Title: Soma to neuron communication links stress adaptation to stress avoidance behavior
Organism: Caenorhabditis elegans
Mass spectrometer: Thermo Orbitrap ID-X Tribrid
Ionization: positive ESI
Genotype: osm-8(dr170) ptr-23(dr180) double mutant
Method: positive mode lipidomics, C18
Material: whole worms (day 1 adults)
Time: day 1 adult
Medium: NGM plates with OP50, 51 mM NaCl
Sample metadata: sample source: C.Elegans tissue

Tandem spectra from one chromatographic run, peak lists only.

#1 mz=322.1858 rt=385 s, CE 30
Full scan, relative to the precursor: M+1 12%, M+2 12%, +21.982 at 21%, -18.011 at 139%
Mass | INTENSITY
82.544 | 791
147.819 | 729
163.458 | 1000

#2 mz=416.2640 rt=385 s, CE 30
Mass | INTENSITY
50.976 | 289
59.060 | 406
67.024 | 266
88.112 | 1000
96.965 | 273
119.085 | 332
352.181 | 278
394.023 | 261

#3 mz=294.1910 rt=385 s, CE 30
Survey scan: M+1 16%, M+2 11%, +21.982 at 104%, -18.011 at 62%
Mass | INTENSITY
69.929 | 855
93.081 | 809
109.101 | 958
270.006 | 1000

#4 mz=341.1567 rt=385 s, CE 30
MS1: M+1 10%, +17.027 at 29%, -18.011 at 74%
Mass | INTENSITY
88.069 | 601
88.112 | 715
123.080 | 723
270.940 | 602
341.154 | 1000

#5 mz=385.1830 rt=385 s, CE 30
Mass | INTENSITY
55.173 | 456
65.562 | 552
75.695 | 437
88.112 | 1000
109.065 | 838

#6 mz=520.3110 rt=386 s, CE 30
Mass | INTENSITY
59.060 | 580
88.112 | 990
97.064 | 604
102.128 | 1000
122.866 | 525
125.999 | 444
129.156 | 526
327.851 | 542
347.948 | 544

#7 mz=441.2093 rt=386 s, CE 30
Mass | INTENSITY
76.872 | 894
114.024 | 1000
175.880 | 957

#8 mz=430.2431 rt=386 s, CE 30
Mass | INTENSITY
57.050 | 311
67.604 | 287
88.112 | 1000
123.068 | 280
190.657 | 297

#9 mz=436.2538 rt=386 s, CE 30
Mass | INTENSITY
74.096 | 121
78.986 | 89
120.852 | 109
149.023 | 1000
167.034 | 162
433.987 | 123

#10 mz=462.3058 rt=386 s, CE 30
Mass | INTENSITY
88.112 | 1000
97.065 | 479
102.128 | 631
119.920 | 509
159.066 | 475
299.121 | 458
324.157 | 568

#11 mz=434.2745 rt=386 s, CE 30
Mass | INTENSITY
50.761 | 287
59.404 | 269
74.096 | 386
75.292 | 275
80.219 | 296
88.112 | 1000
198.175 | 267

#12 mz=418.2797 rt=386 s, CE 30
Mass | INTENSITY
59.060 | 1000
74.096 | 762
88.112 | 831
102.993 | 661
149.079 | 550
220.776 | 706

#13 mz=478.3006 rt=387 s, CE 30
Mass | INTENSITY
59.060 | 218
66.994 | 126
88.112 | 1000
441.391 | 160

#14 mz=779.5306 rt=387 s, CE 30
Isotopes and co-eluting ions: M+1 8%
Mass | INTENSITY
86.097 | 50
184.052 | 52
184.073 | 1000
185.077 | 340
186.078 | 185
187.081 | 31
638.488 | 32

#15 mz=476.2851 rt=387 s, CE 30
Mass | INTENSITY
59.060 | 1000
60.961 | 574
88.112 | 864
113.059 | 700
123.080 | 655
360.278 | 501

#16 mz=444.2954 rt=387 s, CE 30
Mass | INTENSITY
75.476 | 599
88.112 | 1000
96.616 | 523
132.785 | 594

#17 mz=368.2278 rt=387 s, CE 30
Mass | INTENSITY
146.031 | 917
185.028 | 1000
193.863 | 790
220.869 | 766
311.262 | 948

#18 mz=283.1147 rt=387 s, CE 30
Mass | INTENSITY
56.367 | 910
68.052 | 1000
81.515 | 974
202.795 | 994
218.412 | 977
281.316 | 892

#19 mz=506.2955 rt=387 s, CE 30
Mass | INTENSITY
59.060 | 308
88.112 | 1000
123.081 | 424
190.061 | 255
233.773 | 320
253.226 | 268

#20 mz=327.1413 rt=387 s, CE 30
Mass | INTENSITY
51.047 | 972
66.521 | 1000
76.464 | 721
79.305 | 820
106.259 | 815
152.443 | 868
259.361 | 762

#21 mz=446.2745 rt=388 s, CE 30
Mass | INTENSITY
70.982 | 281
88.112 | 1000
154.108 | 279
298.946 | 330
385.684 | 308

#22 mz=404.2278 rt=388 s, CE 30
Mass | INTENSITY
59.060 | 467
88.112 | 1000
94.891 | 338
123.080 | 348

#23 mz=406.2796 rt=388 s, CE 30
Mass | INTENSITY
88.112 | 1000
113.059 | 450

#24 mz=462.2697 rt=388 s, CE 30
Mass | INTENSITY
88.112 | 1000
102.128 | 754
159.066 | 805
361.356 | 561

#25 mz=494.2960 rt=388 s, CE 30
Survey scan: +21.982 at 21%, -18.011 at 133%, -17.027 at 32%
Mass | INTENSITY
89.876 | 665
97.065 | 1000
123.080 | 996
234.862 | 840

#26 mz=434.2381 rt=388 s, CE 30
Mass | INTENSITY
88.112 | 1000
99.044 | 531
101.059 | 520
108.064 | 540
144.162 | 549
229.947 | 623
260.190 | 561

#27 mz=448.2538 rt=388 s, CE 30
Mass | INTENSITY
58.481 | 305
59.060 | 292
87.455 | 229
88.112 | 1000
101.186 | 277
118.246 | 293
136.718 | 262
180.762 | 299
238.176 | 251
238.388 | 290

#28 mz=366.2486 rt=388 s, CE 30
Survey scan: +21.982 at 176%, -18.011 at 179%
Mass | INTENSITY
52.846 | 855
56.917 | 762
68.679 | 947
133.951 | 1000
205.836 | 910

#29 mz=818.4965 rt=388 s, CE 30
Mass | INTENSITY
86.096 | 34
184.052 | 47
184.073 | 1000
185.076 | 49

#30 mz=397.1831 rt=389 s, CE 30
Mass | INTENSITY
87.832 | 909
96.787 | 953
98.384 | 1000
101.678 | 962
123.291 | 846
128.732 | 999
143.095 | 984
206.484 | 901
210.183 | 971
352.773 | 984

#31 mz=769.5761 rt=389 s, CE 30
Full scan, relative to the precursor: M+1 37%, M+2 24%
Mass | INTENSITY
101.071 | 147
184.074 | 1000
206.225 | 167
464.286 | 494

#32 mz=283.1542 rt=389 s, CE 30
Mass | INTENSITY
96.157 | 1000
129.855 | 788
135.116 | 786
183.585 | 755

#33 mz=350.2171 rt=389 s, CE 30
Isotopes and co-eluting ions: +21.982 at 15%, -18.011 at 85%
Mass | INTENSITY
54.899 | 903
65.051 | 884
67.052 | 871
78.966 | 884
91.096 | 907
102.935 | 875
123.043 | 896
207.945 | 985
282.203 | 1000
336.979 | 908

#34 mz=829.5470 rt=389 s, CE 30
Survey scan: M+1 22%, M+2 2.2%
Mass | INTENSITY
184.073 | 1000
185.077 | 302
186.078 | 169

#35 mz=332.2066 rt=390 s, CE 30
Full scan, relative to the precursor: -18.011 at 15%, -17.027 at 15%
Mass | INTENSITY
55.032 | 745
91.382 | 712
100.650 | 724
117.458 | 791
118.813 | 844
120.378 | 755
147.389 | 728
169.086 | 1000

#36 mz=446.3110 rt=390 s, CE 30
Mass | INTENSITY
88.112 | 1000
102.127 | 501
104.973 | 473
180.102 | 789
194.009 | 476

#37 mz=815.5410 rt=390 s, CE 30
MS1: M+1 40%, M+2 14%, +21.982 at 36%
Mass | INTENSITY
86.096 | 47
184.073 | 1000
185.076 | 104

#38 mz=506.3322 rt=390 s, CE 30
Mass | INTENSITY
55.897 | 372
88.112 | 1000
125.131 | 461
173.192 | 463
235.232 | 458
264.765 | 463

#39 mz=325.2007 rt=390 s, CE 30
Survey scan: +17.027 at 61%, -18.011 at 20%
Mass | INTENSITY
75.484 | 667
108.290 | 740
123.080 | 1000

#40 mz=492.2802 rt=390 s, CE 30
Mass | INTENSITY
56.461 | 543
64.324 | 585
70.166 | 516
102.128 | 1000
176.691 | 612
177.816 | 544
354.393 | 579

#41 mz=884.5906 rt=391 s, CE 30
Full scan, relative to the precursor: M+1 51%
Mass | INTENSITY
184.073 | 1000
826.537 | 34

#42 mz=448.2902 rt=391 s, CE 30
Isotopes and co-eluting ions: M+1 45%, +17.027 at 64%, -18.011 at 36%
Mass | INTENSITY
65.996 | 605
88.112 | 1000
135.963 | 614
163.947 | 681
299.883 | 671

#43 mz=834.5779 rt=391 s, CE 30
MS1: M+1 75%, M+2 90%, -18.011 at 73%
Mass | INTENSITY
181.014 | 30
184.073 | 1000
185.078 | 33

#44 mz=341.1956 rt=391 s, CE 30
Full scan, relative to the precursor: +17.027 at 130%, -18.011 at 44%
Mass | INTENSITY
61.810 | 693
109.101 | 1000
130.229 | 713
151.578 | 683
225.799 | 799

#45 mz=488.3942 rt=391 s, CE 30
Mass | INTENSITY
120.933 | 986
235.842 | 1000
380.372 | 943
478.316 | 974

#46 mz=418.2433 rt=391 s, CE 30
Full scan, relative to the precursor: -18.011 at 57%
Mass | INTENSITY
92.810 | 953
116.951 | 839
244.595 | 1000
268.716 | 806

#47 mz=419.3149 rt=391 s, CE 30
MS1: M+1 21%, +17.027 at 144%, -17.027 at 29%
Mass | INTENSITY
57.070 | 613
71.085 | 1000
85.101 | 422
149.023 | 743

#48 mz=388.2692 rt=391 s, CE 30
Mass | INTENSITY
88.112 | 1000
120.839 | 397
128.762 | 456
244.114 | 363

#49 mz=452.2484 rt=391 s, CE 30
Mass | INTENSITY
59.906 | 951
82.661 | 844
128.610 | 866
149.457 | 918
163.160 | 877
247.063 | 1000

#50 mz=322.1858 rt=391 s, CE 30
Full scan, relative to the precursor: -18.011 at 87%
Mass | INTENSITY
141.085 | 1000
264.955 | 853

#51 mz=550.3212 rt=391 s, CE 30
Mass | INTENSITY
59.967 | 861
102.142 | 1000
137.095 | 961
241.232 | 933
424.784 | 823
441.766 | 862
446.340 | 912

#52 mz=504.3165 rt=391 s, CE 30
Mass | INTENSITY
71.012 | 1000
86.907 | 982
172.032 | 982
484.121 | 968

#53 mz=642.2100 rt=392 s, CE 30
Mass | INTENSITY
100.835 | 937
352.518 | 981
352.923 | 1000
533.897 | 972

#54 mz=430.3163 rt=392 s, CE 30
Mass | INTENSITY
51.006 | 501
67.568 | 498
75.348 | 522
82.421 | 509
87.482 | 603
88.112 | 1000
216.899 | 550

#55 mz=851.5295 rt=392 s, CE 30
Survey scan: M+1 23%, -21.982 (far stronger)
Mass | INTENSITY
146.981 | 424
184.073 | 1000
185.078 | 72
202.810 | 69
666.456 | 323
667.456 | 462
668.463 | 642
792.453 | 121

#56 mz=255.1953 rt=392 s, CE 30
Mass | INTENSITY
82.813 | 1000
88.780 | 960
135.765 | 943
135.783 | 813
215.830 | 877
243.306 | 767

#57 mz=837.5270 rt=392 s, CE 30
Mass | INTENSITY
125.000 | 33
146.982 | 78
184.073 | 1000
524.316 | 83
654.458 | 34
665.454 | 126
666.462 | 40
789.447 | 34

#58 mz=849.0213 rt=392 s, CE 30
Mass | INTENSITY
146.982 | 635
184.073 | 67
359.257 | 30
487.221 | 57
643.472 | 49
665.453 | 1000
666.457 | 520
789.445 | 164
790.448 | 96

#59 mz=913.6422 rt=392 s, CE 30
Mass | INTENSITY
106.358 | 317
113.915 | 261
184.073 | 1000
741.574 | 257

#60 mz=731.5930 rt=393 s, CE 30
Mass | INTENSITY
81.816 | 422
87.291 | 359
114.205 | 342
140.129 | 359
182.066 | 362
414.300 | 1000

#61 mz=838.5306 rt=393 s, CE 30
Mass | INTENSITY
125.000 | 32
184.073 | 1000

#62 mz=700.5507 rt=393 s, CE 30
Mass | INTENSITY
84.995 | 377
184.073 | 1000
247.785 | 390
340.011 | 369
413.907 | 407

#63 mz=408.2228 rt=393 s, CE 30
Mass | INTENSITY
66.982 | 927
70.996 | 889
94.084 | 988
140.099 | 1000
350.879 | 838

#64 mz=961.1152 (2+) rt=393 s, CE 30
Mass | INTENSITY
166.159 | 354
184.074 | 158
184.169 | 223
367.260 | 225
942.120 | 241
942.631 | 1000
943.126 | 473
943.631 | 235
986.839 | 168
1719.059 | 162

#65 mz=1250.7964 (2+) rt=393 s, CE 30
Mass | INTENSITY
184.073 | 1000
524.314 | 263
525.318 | 74
665.454 | 336
666.458 | 143
789.451 | 131
790.449 | 74
826.540 | 95
848.515 | 138
849.526 | 77

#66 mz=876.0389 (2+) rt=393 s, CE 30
Mass | INTENSITY
166.159 | 458
171.485 | 212
184.073 | 444
285.186 | 222
367.260 | 257
609.405 | 248
857.554 | 1000
858.054 | 941
858.557 | 710
1548.935 | 385

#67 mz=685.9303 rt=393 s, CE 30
Mass | INTENSITY
86.845 | 641
165.968 | 675
184.073 | 1000
290.806 | 674

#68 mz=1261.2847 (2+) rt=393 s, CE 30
Mass | INTENSITY
524.317 | 41
643.470 | 57
665.455 | 1000
665.600 | 49
666.457 | 382
667.461 | 58
789.448 | 319
790.450 | 143
848.520 | 464
849.519 | 211

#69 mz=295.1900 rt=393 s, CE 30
Mass | INTENSITY
50.288 | 729
54.666 | 758
63.152 | 1000
67.642 | 734
83.136 | 795
88.254 | 871
103.716 | 733
112.137 | 763
150.072 | 878
244.352 | 681

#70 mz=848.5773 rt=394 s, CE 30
Mass | INTENSITY
146.982 | 472
184.073 | 48
359.257 | 30
487.223 | 46
643.471 | 45
665.454 | 1000
666.457 | 152
789.446 | 160

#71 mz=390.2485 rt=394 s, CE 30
Mass | INTENSITY
146.074 | 117
149.023 | 1000
219.071 | 126
235.768 | 107

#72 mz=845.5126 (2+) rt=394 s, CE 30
Mass | INTENSITY
184.074 | 782
341.179 | 243
524.314 | 1000
525.317 | 249
662.493 | 93
663.489 | 100
686.253 | 94
864.481 | 234
865.480 | 176
1167.730 | 119

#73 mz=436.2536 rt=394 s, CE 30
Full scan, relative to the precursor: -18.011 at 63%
Mass | INTENSITY
123.098 | 654
128.860 | 666
149.023 | 1000
181.072 | 699
192.054 | 742

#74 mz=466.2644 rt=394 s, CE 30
Mass | INTENSITY
65.171 | 915
100.577 | 822
249.544 | 1000
272.772 | 959

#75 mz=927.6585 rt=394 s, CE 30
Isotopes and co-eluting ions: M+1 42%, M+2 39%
Mass | INTENSITY
116.137 | 274
184.073 | 1000
269.295 | 294
858.857 | 355

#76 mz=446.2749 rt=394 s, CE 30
Mass | INTENSITY
57.429 | 768
66.874 | 795
71.799 | 810
89.200 | 858
118.906 | 902
147.955 | 786
148.578 | 1000
382.504 | 979

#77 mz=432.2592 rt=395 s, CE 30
Mass | INTENSITY
50.701 | 375
65.646 | 492
87.484 | 363
229.254 | 427
341.179 | 1000
392.706 | 413

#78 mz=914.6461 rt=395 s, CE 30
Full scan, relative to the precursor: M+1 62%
Mass | INTENSITY
184.074 | 1000
397.084 | 361
559.620 | 354
797.465 | 394
868.022 | 355

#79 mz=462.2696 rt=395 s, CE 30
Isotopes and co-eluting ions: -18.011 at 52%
Mass | INTENSITY
51.874 | 789
52.375 | 1000
55.916 | 831
74.623 | 722
88.112 | 906

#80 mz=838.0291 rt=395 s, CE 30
Mass | INTENSITY
146.982 | 39
184.073 | 1000
524.315 | 49
665.456 | 65
666.458 | 33

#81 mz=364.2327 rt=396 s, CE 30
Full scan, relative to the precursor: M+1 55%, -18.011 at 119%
Mass | INTENSITY
54.458 | 902
61.704 | 959
64.413 | 818
66.056 | 852
69.630 | 915
79.889 | 866
101.619 | 964
107.946 | 843
120.794 | 1000
259.601 | 874

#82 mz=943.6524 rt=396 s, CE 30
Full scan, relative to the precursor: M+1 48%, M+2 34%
Mass | INTENSITY
184.052 | 43
184.073 | 1000
300.015 | 90
301.014 | 77
524.313 | 118
525.317 | 54
826.530 | 47

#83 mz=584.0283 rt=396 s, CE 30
Mass | INTENSITY
89.060 | 964
103.018 | 589
109.021 | 717
123.116 | 1000
202.109 | 716
216.123 | 711
242.863 | 771
572.708 | 864

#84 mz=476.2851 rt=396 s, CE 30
Mass | INTENSITY
98.912 | 844
113.059 | 1000
124.885 | 805
165.973 | 886

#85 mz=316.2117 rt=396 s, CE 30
Mass | INTENSITY
74.012 | 689
111.044 | 1000
190.925 | 551
218.991 | 609
222.203 | 508
316.213 | 694

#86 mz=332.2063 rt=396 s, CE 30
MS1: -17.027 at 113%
Mass | INTENSITY
69.801 | 757
105.718 | 1000
116.164 | 736
175.367 | 765
242.115 | 799

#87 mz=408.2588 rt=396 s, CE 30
Mass | INTENSITY
67.413 | 952
73.911 | 968
96.461 | 943
99.477 | 813
131.809 | 915
175.083 | 905
179.402 | 1000

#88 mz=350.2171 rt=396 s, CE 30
Mass | INTENSITY
116.875 | 886
157.112 | 1000
248.308 | 980
256.872 | 875

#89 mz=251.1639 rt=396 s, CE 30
Mass | INTENSITY
59.381 | 964
62.130 | 904
71.756 | 1000
84.523 | 970
92.858 | 960
139.994 | 885

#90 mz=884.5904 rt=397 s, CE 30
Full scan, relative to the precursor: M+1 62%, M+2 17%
Mass | INTENSITY
184.073 | 1000
826.537 | 39

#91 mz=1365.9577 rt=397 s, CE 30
Mass | INTENSITY
184.073 | 1000
826.539 | 82

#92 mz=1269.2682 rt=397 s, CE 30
Mass | INTENSITY
181.026 | 171
184.073 | 998
185.077 | 124
198.090 | 132
265.245 | 90
365.984 | 108
524.314 | 1000
525.319 | 502
716.828 | 111

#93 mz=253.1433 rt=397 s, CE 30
Mass | INTENSITY
75.069 | 968
86.926 | 860
87.884 | 1000
142.959 | 837
146.187 | 964
148.117 | 934

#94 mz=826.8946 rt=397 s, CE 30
Mass | INTENSITY
184.073 | 1000
185.076 | 33

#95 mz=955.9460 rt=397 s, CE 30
Mass | INTENSITY
102.091 | 1000
123.117 | 588
184.075 | 728
202.108 | 724
216.123 | 693
226.049 | 444
285.183 | 568
373.010 | 417
567.153 | 415
575.927 | 414

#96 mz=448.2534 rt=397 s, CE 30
Mass | INTENSITY
66.046 | 540
72.968 | 644
88.112 | 1000
438.016 | 685

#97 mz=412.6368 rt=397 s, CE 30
Mass | INTENSITY
55.925 | 903
58.379 | 909
61.459 | 797
134.225 | 845
243.148 | 1000
264.314 | 861

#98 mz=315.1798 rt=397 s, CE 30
Mass | INTENSITY
150.913 | 977
171.836 | 1000
177.826 | 985
227.220 | 905

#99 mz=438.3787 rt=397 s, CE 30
Mass | INTENSITY
79.622 | 388
81.523 | 490
93.533 | 515
100.943 | 430
101.273 | 432
102.719 | 431
133.086 | 1000
265.028 | 423

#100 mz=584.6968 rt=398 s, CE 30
Mass | INTENSITY
89.060 | 1000
120.058 | 996
123.116 | 742
133.086 | 544
216.124 | 615
500.996 | 518
514.692 | 456

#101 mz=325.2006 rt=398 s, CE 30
Mass | INTENSITY
50.077 | 860
70.686 | 797
95.903 | 842
138.320 | 1000

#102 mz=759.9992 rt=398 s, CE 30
Mass | INTENSITY
102.092 | 321
127.136 | 376
134.930 | 286
184.074 | 1000
613.328 | 303
618.460 | 302

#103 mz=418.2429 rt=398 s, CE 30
Mass | INTENSITY
58.010 | 895
66.051 | 954
128.940 | 1000
145.004 | 974
401.683 | 925

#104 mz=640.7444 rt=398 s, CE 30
Mass | INTENSITY
84.048 | 612
84.081 | 1000
98.979 | 406
202.108 | 475
628.418 | 659

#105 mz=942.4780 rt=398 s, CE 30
Mass | INTENSITY
146.147 | 166
184.073 | 762
184.172 | 149
300.014 | 1000
378.449 | 144
473.843 | 158
524.311 | 964

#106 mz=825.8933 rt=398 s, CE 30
Mass | INTENSITY
184.073 | 1000

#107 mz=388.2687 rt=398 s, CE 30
Mass | INTENSITY
62.128 | 945
89.250 | 904
95.989 | 819
99.382 | 884
107.186 | 816
120.019 | 1000
136.923 | 904

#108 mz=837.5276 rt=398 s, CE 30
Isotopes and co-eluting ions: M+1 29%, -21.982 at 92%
Mass | INTENSITY
125.000 | 33
146.981 | 75
184.073 | 1000
185.077 | 43
524.314 | 96
665.452 | 146
666.459 | 46
789.444 | 31

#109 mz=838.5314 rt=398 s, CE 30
Mass | INTENSITY
146.981 | 31
184.073 | 1000
185.077 | 34
524.312 | 38
665.455 | 35
666.451 | 39

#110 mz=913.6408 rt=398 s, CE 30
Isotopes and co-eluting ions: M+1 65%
Mass | INTENSITY
124.266 | 370
137.613 | 314
150.864 | 296
168.230 | 295
184.073 | 1000

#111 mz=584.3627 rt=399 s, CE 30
Mass | INTENSITY
89.059 | 530
120.057 | 1000
123.118 | 417
133.085 | 782
202.108 | 656
216.124 | 950
285.990 | 356
338.816 | 416

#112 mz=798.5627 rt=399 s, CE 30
Mass | INTENSITY
86.097 | 53
146.982 | 73
184.073 | 1000
615.435 | 105
798.554 | 53

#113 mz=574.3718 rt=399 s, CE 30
Mass | INTENSITY
126.768 | 952
547.675 | 1000

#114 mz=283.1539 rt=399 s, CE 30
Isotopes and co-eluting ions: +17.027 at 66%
Mass | INTENSITY
91.527 | 751
92.193 | 1000
109.395 | 767
154.386 | 819

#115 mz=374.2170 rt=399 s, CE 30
Mass | INTENSITY
56.410 | 1000
57.209 | 812
89.436 | 797
93.583 | 896
122.784 | 740
146.713 | 981
258.575 | 825
339.178 | 886

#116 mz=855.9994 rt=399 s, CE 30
Mass | INTENSITY
179.899 | 30
184.073 | 1000
185.077 | 111
186.080 | 31
493.249 | 31
524.316 | 143
525.319 | 52
607.833 | 36

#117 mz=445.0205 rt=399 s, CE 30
Mass | INTENSITY
51.174 | 901
72.591 | 858
115.876 | 996
188.379 | 993
214.492 | 951
372.027 | 1000
434.674 | 871

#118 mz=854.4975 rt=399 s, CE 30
Mass | INTENSITY
184.073 | 1000
524.314 | 107
